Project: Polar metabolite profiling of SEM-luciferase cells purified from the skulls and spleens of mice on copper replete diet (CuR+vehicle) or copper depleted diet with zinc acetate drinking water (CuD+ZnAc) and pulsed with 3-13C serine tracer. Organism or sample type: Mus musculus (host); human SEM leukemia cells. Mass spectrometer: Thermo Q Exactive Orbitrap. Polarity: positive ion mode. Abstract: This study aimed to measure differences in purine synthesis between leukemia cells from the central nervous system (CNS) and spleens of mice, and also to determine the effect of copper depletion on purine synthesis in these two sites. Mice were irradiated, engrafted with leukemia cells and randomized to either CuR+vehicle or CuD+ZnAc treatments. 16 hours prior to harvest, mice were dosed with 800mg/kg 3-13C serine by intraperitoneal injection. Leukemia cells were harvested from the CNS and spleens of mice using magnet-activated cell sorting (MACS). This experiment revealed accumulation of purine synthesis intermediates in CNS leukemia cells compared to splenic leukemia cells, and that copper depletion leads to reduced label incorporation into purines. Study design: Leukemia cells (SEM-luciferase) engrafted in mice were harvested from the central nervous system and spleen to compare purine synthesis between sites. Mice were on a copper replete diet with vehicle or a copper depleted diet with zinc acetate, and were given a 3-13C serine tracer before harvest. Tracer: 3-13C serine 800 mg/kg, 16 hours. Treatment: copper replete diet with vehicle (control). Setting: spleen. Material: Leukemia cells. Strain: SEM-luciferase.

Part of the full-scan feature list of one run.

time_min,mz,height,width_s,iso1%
9.03,463.063,2.9e5,20,-
9.03,426.346,2.5e5,150,-
9.03,734.536,2.4e5,68,-
9.03,621.405,2.1e5,25,-
9.03,681.450,2.1e5,70,-
9.03,126.266,1.9e5,14,-
9.03,368.297,1.8e5,17,-
9.03,168.157,1.7e5,16,-
9.05,412.367,5.7e5,200,-
9.05,861.041,3.4e5,10,58
9.05,272.993,3.0e5,28,-
9.05,531.024,1.8e5,14,-
9.05,784.551,1.4e5,6,-
9.07,560.044,4.8e5,14,-
9.07,859.044,4.6e5,11,-
9.07,528.989,3.0e5,11,-
9.07,378.050,2.7e5,17,-
9.07,723.480,2.2e5,78,-
9.07,394.961,2.2e5,9,-
9.07,284.043,2.0e5,20,-
9.07,577.379,1.9e5,11,-
9.07,309.117,1.8e5,15,-
9.07,353.308,1.8e5,17,-
9.07,502.035,1.7e5,9,-
9.07,275.023,1.5e5,7,-
9.07,214.069,1.4e5,98,-
9.07,142.086,1.4e5,15,-
9.07,136.111,1.3e5,17,-
9.07,449.312,1.2e5,5,-
9.09,448.022,6.1e5,13,28
9.09,336.126,5.9e5,15,-
9.09,390.968,4.2e5,13,-
9.09,345.018,4.0e5,10,-
9.09,182.077,3.0e5,14,-
9.09,216.982,3.0e5,14,-
9.09,530.987,2.7e5,8,-
9.09,196.060,2.5e5,75,-
9.09,155.010,2.3e5,14,-
9.09,538.044,2.2e5,10,-
9.09,250.992,2.1e5,11,-
9.09,218.147,1.8e5,13,-
9.09,358.351,1.7e5,78,-
9.09,165.067,1.6e5,8,-
9.09,442.338,1.6e5,22,-
9.11,321.040,3.9e5,20,-
9.11,526.992,3.8e5,10,-
9.11,458.281,3.0e5,184,-
9.11,380.970,2.5e5,13,-
9.11,157.133,1.7e5,17,-
9.11,254.102,1.7e5,17,-
9.11,242.170,1.5e5,10,-
9.11,370.149,1.5e5,23,-
9.11,135.101,1.3e5,16,-
9.13,392.965,3.6e5,11,-
9.13,378.970,3.2e5,15,-
9.13,166.064,2.1e5,32,-
9.13,398.060,2.1e5,11,-
9.13,94.045,1.9e5,13,-
9.13,234.072,1.4e5,10,-
9.14,376.974,6.3e5,14,-
9.14,301.041,2.2e5,20,-
9.14,442.093,2.1e5,23,-
9.14,251.179,1.8e5,24,-
9.14,193.007,1.7e5,18,-
9.14,116.143,1.7e5,147,-
9.14,231.065,1.5e5,11,-
9.14,294.106,1.5e5,13,-
9.14,267.188,1.3e5,8,-
9.14,132.101,1.2e5,10,-
9.14,124.041,1.2e5,8,-
9.18,357.106,3.0e5,39,-
9.18,239.046,3.0e5,13,-
9.18,238.087,2.8e5,15,-
9.18,665.431,2.1e5,32,-
9.18,506.224,1.9e5,34,-
9.18,280.093,1.7e5,9,-
9.18,736.510,1.0e5,8,-
9.20,112.050,7.2e5,18,-
9.20,349.999,6.0e5,14,-
9.20,518.223,2.8e5,157,-
9.20,273.991,2.5e5,21,-
9.20,129.065,2.2e5,67,-
9.20,330.032,2.2e5,13,-
9.20,511.063,2.1e5,8,-
9.20,118.065,1.9e5,68,-
9.20,453.029,1.6e5,7,-
9.20,272.009,1.6e5,7,-
9.20,118.061,1.3e5,13,-
9.20,386.143,1.1e5,6,-
9.22,226.068,1.9e5,10,-
9.24,428.359,4.7e5,190,38
9.24,116.058,1.3e5,8,-
9.26,158.044,5.4e5,28,-
9.26,302.075,3.4e5,13,-
9.26,187.070,2.9e5,14,-
9.26,428.114,2.3e5,23,-
9.26,255.200,1.7e5,15,-
9.26,407.060,1.5e5,28,-
9.26,124.039,1.5e5,36,-
9.26,349.001,1.5e5,10,-
